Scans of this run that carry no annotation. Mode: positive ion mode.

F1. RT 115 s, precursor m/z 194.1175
78.9954	80
107.0482	82
109.0433	100
132.0354	113
135.0421	708
164.9789	103
165.0119	82
165.1066	67
182.9565	82
194.1142	999

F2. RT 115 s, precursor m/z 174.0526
81.0335	93
116.9742	72
117.0910	107
121.0183	74
130.0895	95
131.9324	131
149.9314	112
150.9769	93
157.0802	83
174.0520	999

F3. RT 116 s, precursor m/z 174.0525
81.0690	115
84.9546	90
109.0994	109
131.9301	104
132.0016	90
143.9761	152
149.9274	90
150.9409	90
157.9700	93
174.0540	999

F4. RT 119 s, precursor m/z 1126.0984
144.0790	90
146.0589	99
147.0650	70
188.0707	820
203.0533	66
205.0972	999
206.0939	82
209.0825	68
922.0081	398
923.0070	81

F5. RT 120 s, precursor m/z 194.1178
90.0638	151
99.0032	117
120.0798	145
135.0422	433
138.0643	141
147.0412	126
149.0682	114
151.0596	117
153.0020	188
194.1200	999

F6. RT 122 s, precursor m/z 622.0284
188.0700	100
205.0971	147
243.9411	68
274.9329	50
287.9455	55
331.9519	71
455.9857	46
477.9853	82
540.0145	124
622.0287	999

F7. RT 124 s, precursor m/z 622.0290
188.0712	385
205.0965	344
206.1021	48
248.9134	37
309.9480	39
331.9547	62
351.9554	60
413.9757	47
540.0065	71
622.0270	999

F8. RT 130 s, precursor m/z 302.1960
102.0904	525
123.1172	146
124.1147	42
131.0179	45
151.1643	42
170.0488	51
239.7464	46
242.0824	44
269.0772	43
302.1983	999

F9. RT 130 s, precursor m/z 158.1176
95.0843	131
96.0839	120
97.9686	248
112.1110	999
113.0285	103
114.0889	131
116.9751	159
129.9783	147
130.0675	103
158.1201	687

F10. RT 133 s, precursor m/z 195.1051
84.9592	308
121.0207	308
131.9316	364
135.0446	999
136.0509	289
138.0648	495
154.9007	299
160.0272	345
165.1045	327
180.0524	430

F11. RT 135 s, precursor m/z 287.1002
81.0666	102
112.0903	112
122.0588	99
132.1038	99
146.0125	117
167.0250	99
171.1499	94
199.9248	107
232.9783	104
287.1017	999

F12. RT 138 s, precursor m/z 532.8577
110.0704	622
129.0622	275
217.0856	999
245.0773	903
252.1005	311
377.1776	389
467.5307	341
496.4975	383
506.0528	311
518.4974	377

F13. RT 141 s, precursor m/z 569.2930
84.0827	158
110.0705	357
129.1008	769
232.9877	209
305.0244	203
319.1035	155
412.2188	227
522.5035	175
533.0495	203
569.2935	999

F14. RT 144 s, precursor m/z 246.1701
85.0287	533
105.0304	60
106.0732	54
118.9471	70
127.0802	68
155.0683	55
187.1052	195
194.9669	71
205.1430	57
246.1717	999

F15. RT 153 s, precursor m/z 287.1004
120.0820	277
132.1043	174
150.1437	185
181.0657	195
195.0818	188
217.0101	174
241.0491	192
262.9902	228
270.0775	267
287.0967	999

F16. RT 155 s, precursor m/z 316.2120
81.0718	37
84.0788	43
95.0866	38
102.0905	545
103.0946	46
123.1160	160
128.1052	62
163.0098	43
171.1049	80
316.2139	999

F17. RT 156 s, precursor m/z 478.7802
163.0063	157
181.0232	194
213.0919	209
302.1373	141
379.0072	154
384.7747	753
385.2721	999
385.7820	154
413.2289	175
472.2262	141

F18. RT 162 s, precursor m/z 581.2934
178.1003	54
214.1061	59
301.0723	999
302.0777	136
303.0865	55
317.0827	49
501.3320	231
535.4719	63
559.2288	70
581.2889	302

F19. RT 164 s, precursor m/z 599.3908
102.0552	103
119.0477	100
184.1715	171
216.1247	98
232.9856	103
240.0948	108
281.1161	115
298.2016	142
502.9648	137
599.3931	999

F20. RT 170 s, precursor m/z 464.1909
86.0998	55
152.0581	61
181.0656	79
198.0649	72
199.0789	127
213.0911	999
214.0895	109
217.0348	52
420.9472	57
452.0089	57

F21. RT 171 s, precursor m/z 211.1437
114.0895	129
127.0243	61
138.1271	110
143.9931	40
145.0162	47
146.9988	60
166.1237	45
169.0880	39
179.0014	39
211.1453	999

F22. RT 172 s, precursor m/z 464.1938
84.9602	135
95.0844	141
183.1285	138
187.0713	151
188.8993	210
199.0746	335
213.0892	999
331.0768	131
425.1812	135
464.1878	250

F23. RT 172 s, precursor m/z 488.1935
210.1108	999
232.9192	148
276.1296	243
301.0414	139
301.0747	698
314.1432	145
336.1501	136
351.1442	180
363.1298	226
388.0912	159

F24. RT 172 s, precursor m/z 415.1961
86.0956	999
110.0701	682
132.1011	978
145.0536	266
159.0681	263
216.1204	444
219.1338	410
296.1518	326
324.1487	371
406.1942	269

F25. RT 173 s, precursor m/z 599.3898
102.0903	465
123.1162	229
126.0576	169
216.1276	305
298.2022	199
434.6712	242
461.1265	149
509.7588	199
561.9359	166
599.3869	999

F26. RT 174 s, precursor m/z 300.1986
81.0713	277
99.0465	273
102.0930	964
123.1152	319
125.0952	311
145.0515	292
193.1399	999
202.1039	830
283.1063	254
300.2010	711

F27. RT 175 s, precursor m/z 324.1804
100.0741	224
128.1052	145
170.0140	132
219.1116	129
222.0436	142
253.1376	120
256.8249	202
306.1402	139
322.1879	151
324.1810	999

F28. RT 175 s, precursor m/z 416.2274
84.0453	133
110.0709	426
123.1156	127
140.0695	92
145.0502	205
177.1136	92
202.1078	497
203.1165	103
304.9026	105
416.2281	999

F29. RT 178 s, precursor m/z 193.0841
81.0700	90
88.0167	190
135.0455	164
136.0478	164
137.0591	180
146.0255	169
163.0591	206
167.1332	116
179.0912	233
193.0859	999

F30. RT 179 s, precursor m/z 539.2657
120.0805	999
244.1292	240
419.8430	221
425.1766	292
430.2249	212
453.1732	311
478.0557	203
498.4979	523
510.5141	231
539.2585	438

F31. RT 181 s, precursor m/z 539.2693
120.0790	999
138.9374	144
175.1204	246
273.0450	144
314.1804	139
320.1268	198
445.2568	252
519.4928	141
530.2562	325
539.2634	323

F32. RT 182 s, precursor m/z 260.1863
82.9420	55
84.0800	57
85.0285	609
144.0983	62
173.0275	55
183.0332	67
201.0164	62
201.1174	71
203.9960	60
260.1877	999

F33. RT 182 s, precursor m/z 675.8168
102.0548	189
120.0766	199
187.0716	430
235.1118	218
274.1031	355
345.9056	176
373.0343	179
445.2606	215
645.3411	250
675.8219	999

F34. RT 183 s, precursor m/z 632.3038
84.0457	528
187.0725	653
341.2216	547
445.2600	538
539.7646	557
544.7913	586
594.2983	797
630.3444	730
630.6805	557
632.3129	999

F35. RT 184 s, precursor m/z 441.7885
102.0933	228
110.0718	336
123.1208	198
155.0908	158
202.1095	195
267.0551	171
292.9819	171
299.1381	501
386.6879	162
441.7900	999

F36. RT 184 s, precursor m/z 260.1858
85.0293	850
101.0632	76
139.0675	72
141.9582	90
156.0669	63
179.0654	65
182.9726	116
201.1082	131
217.0576	72
260.1869	999

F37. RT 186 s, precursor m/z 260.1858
85.0279	563
99.0828	91
105.0297	64
157.1319	103
189.0379	61
200.0839	59
201.0050	67
201.1151	366
218.1558	63
260.1876	999

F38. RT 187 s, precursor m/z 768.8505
432.1769	254
445.2539	191
517.7086	227
530.8256	191
632.5002	191
632.8514	223
651.1383	232
746.3190	191
766.8041	245
768.8405	999

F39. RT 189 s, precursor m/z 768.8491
120.0803	297
130.0506	121
226.0786	112
445.2605	130
603.4041	130
633.6830	110
645.3385	376
646.3246	108
758.4405	149
768.8510	999

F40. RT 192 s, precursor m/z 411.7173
110.0739	118
120.0790	241
129.1012	191
212.1171	138
244.1619	186
249.0421	101
285.1382	188
356.1255	98
391.2427	103
411.7197	999

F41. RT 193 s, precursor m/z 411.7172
110.0694	234
120.0791	172
212.1199	102
218.1170	186
234.0287	70
257.1368	76
273.1783	76
285.1338	72
370.9301	72
411.7178	999

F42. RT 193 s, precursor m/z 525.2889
86.0962	277
115.0883	161
157.0214	157
166.0884	180
213.0914	221
215.1468	157
422.0604	157
433.0450	172
502.5555	202
525.2898	999

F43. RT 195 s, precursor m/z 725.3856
159.0910	266
166.0604	90
195.0884	79
277.1421	112
323.1940	86
480.7461	115
550.7665	91
645.3605	160
660.3345	94
725.3823	999

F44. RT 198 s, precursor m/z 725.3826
131.0805	322
166.0598	309
225.0446	322
239.0144	302
271.1422	369
359.1173	322
380.2030	342
501.9512	315
599.0002	322
725.3826	999

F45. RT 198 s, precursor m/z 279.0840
120.0810	25
161.0124	25
186.0336	39
204.0364	27
205.0909	51
257.0883	24
261.0746	174
262.0750	67
264.1675	33
279.0834	999

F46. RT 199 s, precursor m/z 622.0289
243.9392	43
245.9364	39
246.9216	72
248.9152	59
269.9346	53
274.9332	42
289.9448	63
413.9730	51
540.0089	117
622.0278	999

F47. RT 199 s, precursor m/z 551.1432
180.0731	222
233.0464	900
251.0623	951
269.0709	999
279.0819	225
295.0472	514
313.0549	425
471.1254	295
515.1265	802
533.1301	777

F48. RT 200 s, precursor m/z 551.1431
205.0543	307
233.0497	981
251.0597	999
269.0699	914
279.0827	462
295.0429	438
313.0603	551
471.1325	399
515.1179	702
533.1237	501

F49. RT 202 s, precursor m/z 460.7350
120.0794	81
171.0751	93
239.0912	102
263.1408	999
264.1428	111
350.1793	80
378.1953	98
451.7286	58
456.2242	54
460.7317	260

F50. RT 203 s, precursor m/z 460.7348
157.1086	116
263.1393	999
264.1487	173
279.0928	116
329.6747	117
350.1713	121
364.1967	123
378.2006	223
452.2262	134
460.7375	250

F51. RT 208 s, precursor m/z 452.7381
167.1172	152
177.0974	132
263.1380	999
332.1617	114
350.1760	101
361.1907	140
361.6888	136
363.2121	93
408.2325	98
452.7394	350

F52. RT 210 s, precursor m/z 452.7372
120.0802	172
157.1051	121
195.1147	154
237.1332	154
254.1591	120
263.1405	999
264.1455	261
350.1717	163
361.1899	143
370.1996	165

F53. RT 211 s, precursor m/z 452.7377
120.0793	152
121.0841	73
157.1015	89
263.1402	999
264.1406	76
312.6702	91
350.1734	65
370.1988	187
380.2300	63
452.7360	163

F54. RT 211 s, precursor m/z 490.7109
85.9696	61
110.0721	92
120.0775	80
130.0673	97
271.0308	57
306.1411	79
424.1573	68
434.1941	65
475.6877	65
490.7130	999

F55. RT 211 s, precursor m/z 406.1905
86.0967	375
128.1051	999
150.0094	221
167.0230	202
287.1968	677
299.1205	226
318.0968	211
327.8174	317
361.0744	230
371.1833	240

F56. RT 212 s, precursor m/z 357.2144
84.0802	116
123.1158	165
143.0945	92
159.0724	121
199.1502	56
216.0894	58
216.1205	257
250.1548	999
272.9142	66
357.2141	887

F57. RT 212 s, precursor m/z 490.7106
140.0835	181
163.0224	190
212.1058	181
222.9974	239
325.6500	203
346.9754	181
357.9185	181
465.9101	203
469.2189	222
490.7112	999

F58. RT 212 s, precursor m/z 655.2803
120.0786	631
125.0387	324
133.0869	483
175.1110	999
233.1652	390
289.1524	412
418.1951	560
595.3240	555
595.6844	373
652.4417	527

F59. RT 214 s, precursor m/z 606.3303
83.0205	203
86.0965	268
159.0881	248
173.1270	209
407.2545	237
408.2570	246
540.7802	305
541.2812	226
584.3011	206
606.3325	999

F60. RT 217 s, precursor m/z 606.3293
129.1003	298
159.0899	440
166.0962	249
173.1279	222
527.3036	258
540.7772	240
549.8331	226
570.2160	244
603.6164	502
606.3262	999

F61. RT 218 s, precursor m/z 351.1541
120.0787	179
123.0416	143
135.0886	133
161.1072	161
165.0999	138
190.0860	192
191.0803	197
206.1012	215
265.1885	169
351.1580	999

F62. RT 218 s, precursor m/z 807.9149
167.0961	119
204.0989	102
267.1189	107
283.1371	114
284.1339	135
408.2031	105
655.2687	147
752.4088	133
797.4155	121
807.9136	999

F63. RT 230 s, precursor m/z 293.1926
194.0809	374
195.0906	333
212.0939	670
220.1365	452
221.1073	243
222.1276	197
230.1064	999
232.0877	247
233.0734	341
248.1224	251

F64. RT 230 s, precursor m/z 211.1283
89.0573	47
105.0331	251
108.0769	47
123.1143	54
130.0481	48
142.9799	47
143.0168	54
149.0600	999
150.0666	88
185.0281	49

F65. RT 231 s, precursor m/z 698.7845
86.0944	127
110.0722	219
120.0810	999
177.0865	736
184.0698	130
209.1028	143
240.1313	160
253.0914	174
324.1558	191
382.1760	164

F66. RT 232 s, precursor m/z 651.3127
127.0853	139
155.0805	381
157.0807	160
205.1015	135
263.1356	379
350.1821	137
371.1747	158
458.2307	130
614.1103	148
651.3180	999

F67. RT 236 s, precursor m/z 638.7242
120.0799	999
224.0378	235
265.1014	226
311.1075	307
332.9421	226
382.2589	235
481.9332	221
572.7515	221
631.3630	255
638.7198	932

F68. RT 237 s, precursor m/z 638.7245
120.0791	529
181.0255	193
253.0111	224
255.0535	215
317.1014	237
339.1770	296
358.0377	202
365.0083	215
439.1999	233
638.7326	999

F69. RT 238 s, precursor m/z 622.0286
120.0813	226
166.0849	96
184.0695	40
248.9145	43
250.9103	42
289.9451	50
313.1572	38
351.9576	63
539.9962	41
622.0289	999

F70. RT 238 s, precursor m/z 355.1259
81.0687	151
132.0186	138
209.1108	132
254.2120	175
266.0609	151
279.1197	160
295.0905	135
297.1293	240
323.1042	759
355.1301	999

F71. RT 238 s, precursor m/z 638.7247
86.0968	202
120.0799	261
229.0647	207
269.0867	274
339.0539	202
416.1154	211
444.0445	207
473.9946	202
565.1819	253
638.7260	999

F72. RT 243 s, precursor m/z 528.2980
147.1166	274
161.1322	245
230.1194	256
331.2323	341
353.1827	331
412.3162	373
413.3249	299
510.2866	437
511.3054	245
528.3057	999

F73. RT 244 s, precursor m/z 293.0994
123.1152	67
132.9705	57
164.0848	70
200.1116	62
238.9091	70
251.0928	58
264.2819	85
288.0398	57
291.1180	62
293.0965	999

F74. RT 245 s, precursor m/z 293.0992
105.0716	136
155.9747	127
176.9619	125
209.0983	119
226.0179	151
231.1038	148
281.1298	175
284.1217	142
286.1310	142
293.0998	999

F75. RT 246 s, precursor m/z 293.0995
182.0871	285
185.1045	276
213.1415	276
225.0981	336
227.1166	501
241.1255	408
271.1306	340
286.1296	383
287.1379	697
293.1019	999

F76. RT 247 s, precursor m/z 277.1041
112.9596	61
158.9764	53
181.0524	49
207.0276	91
219.1811	53
231.1011	48
232.1698	309
254.9453	48
273.0060	50
277.1050	999

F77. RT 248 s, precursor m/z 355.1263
177.0898	85
182.0830	99
217.0011	68
279.1106	288
295.1570	74
300.2134	70
323.1018	999
324.1033	227
329.2046	79
355.1293	834

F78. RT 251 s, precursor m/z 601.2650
177.0364	178
213.1004	140
229.1321	127
255.1139	999
256.1183	169
283.1106	127
301.1200	732
301.1555	429
546.0408	211
601.2665	426

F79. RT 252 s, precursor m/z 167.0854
84.9594	130
97.9906	45
126.0990	47
134.0092	53
137.0403	51
148.0759	48
152.0624	196
157.0329	54
165.0662	97
167.0849	999

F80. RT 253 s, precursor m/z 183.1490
97.9717	135
115.9659	98
118.1441	71
125.9673	82
139.0410	107
141.9607	68
156.1392	999
157.1463	84
159.9659	272
183.1464	592

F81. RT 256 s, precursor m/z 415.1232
181.0853	999
182.0903	125
183.0901	68
223.0984	254
299.1418	285
300.1472	66
309.0951	139
351.1085	154
355.1039	280
397.1183	99

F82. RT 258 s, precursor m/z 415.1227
135.0451	148
181.0891	999
182.0863	332
223.0900	180
351.1092	500
355.0997	145
356.1071	204
379.1006	190
397.1148	135
415.1225	135

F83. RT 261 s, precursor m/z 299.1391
163.0381	121
176.1102	105
191.1070	134
219.1020	198
225.1010	209
252.1002	108
255.1509	108
257.1311	220
285.1283	140
299.1407	999

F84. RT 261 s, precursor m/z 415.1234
181.0847	999
182.0910	255
195.1043	134
223.0979	481
299.1411	585
300.1399	123
351.1112	175
355.1084	201
356.1074	132
379.1088	134

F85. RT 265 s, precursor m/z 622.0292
228.9091	49
245.9335	41
269.9355	53
287.9440	60
289.9409	60
311.9528	44
393.9714	80
455.9895	73
540.0077	56
622.0302	999

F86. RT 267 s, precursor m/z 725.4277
129.1039	370
210.8884	204
228.9301	222
241.1627	259
315.1558	222
363.1752	250
363.2214	999
364.2190	768
389.2144	259
562.7983	199

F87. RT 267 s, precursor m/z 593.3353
104.1055	217
133.0881	258
184.0725	699
211.1224	279
343.1651	623
344.1714	541
345.1780	320
499.8110	193
590.3156	417
593.3302	999

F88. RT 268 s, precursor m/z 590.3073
104.1055	264
116.0707	242
164.0712	213
184.0704	999
283.1462	203
340.8935	200
343.1658	664
344.1750	905
573.3112	290
590.3083	393

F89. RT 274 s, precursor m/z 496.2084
152.0728	230
168.0939	203
212.0940	292
228.0930	319
243.1160	192
255.1098	405
285.1288	302
301.1243	216
303.1365	999
304.1434	189

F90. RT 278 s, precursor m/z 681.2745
104.1080	309
160.0762	291
162.0897	241
163.0865	251
205.0970	417
255.1167	251
256.0864	288
649.2472	999
650.2642	560
681.2694	481

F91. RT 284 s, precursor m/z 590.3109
104.1078	999
125.0928	169
184.0739	792
357.1747	166
360.9922	225
415.3163	187
478.2785	197
576.3499	211
588.3072	252
590.3070	588

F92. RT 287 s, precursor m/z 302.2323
85.0279	297
91.0560	71
123.1191	131
140.0739	71
144.1050	79
200.0853	81
204.9648	79
243.1616	124
244.1633	72
302.2354	999

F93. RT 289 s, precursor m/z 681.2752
104.1076	94
211.0872	94
212.1239	83
222.0925	97
297.1228	89
299.1387	999
300.1411	233
429.1647	405
430.1704	180
681.2740	133

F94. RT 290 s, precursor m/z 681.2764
194.1004	90
266.1009	78
285.1226	91
299.1392	999
300.1438	157
429.1661	806
430.1641	195
631.2318	69
649.2363	87
650.2484	82

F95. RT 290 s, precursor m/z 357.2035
80.9478	98
123.1173	105
131.0930	105
137.0523	126
259.9997	117
291.1110	103
299.1422	100
338.1487	98
345.1132	126
357.2014	999

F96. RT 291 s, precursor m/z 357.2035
143.0869	61
145.0658	63
155.1400	64
203.1236	58
274.0236	57
299.0877	68
299.2209	103
317.2123	78
352.8268	88
357.2034	999

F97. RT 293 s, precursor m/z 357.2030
119.0488	246
143.0865	191
179.0854	160
186.0873	176
198.0632	164
203.1189	176
270.1639	207
279.1047	176
337.2045	180
357.2034	999

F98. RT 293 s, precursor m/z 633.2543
81.0703	206
187.0819	217
199.1314	252
241.1961	252
345.1436	999
385.3153	238
401.3077	476
419.3151	476
600.2407	235
633.2579	249

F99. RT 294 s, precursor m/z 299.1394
99.0428	178
135.1167	121
154.9737	116
179.0706	191
207.0978	99
213.8288	132
225.1068	250
227.1200	103
247.1282	110
299.1407	999

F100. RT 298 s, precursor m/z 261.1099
114.9578	122
202.1092	89
207.0259	109
214.0262	87
221.0242	89
235.9979	82
239.1002	96
241.1160	82
255.0993	82
261.1127	999

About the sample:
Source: Homo sapiens
Acquired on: maXis 4G
Study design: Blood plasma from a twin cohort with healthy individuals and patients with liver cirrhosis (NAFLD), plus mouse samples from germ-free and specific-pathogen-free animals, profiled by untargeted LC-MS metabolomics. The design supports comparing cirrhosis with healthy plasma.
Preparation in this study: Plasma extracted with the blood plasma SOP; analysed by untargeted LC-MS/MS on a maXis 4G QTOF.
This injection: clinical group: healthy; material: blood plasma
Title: Nobel twin study blood plasma
Keywords: blood, serum, twins, NAFLD, Cirrhosis
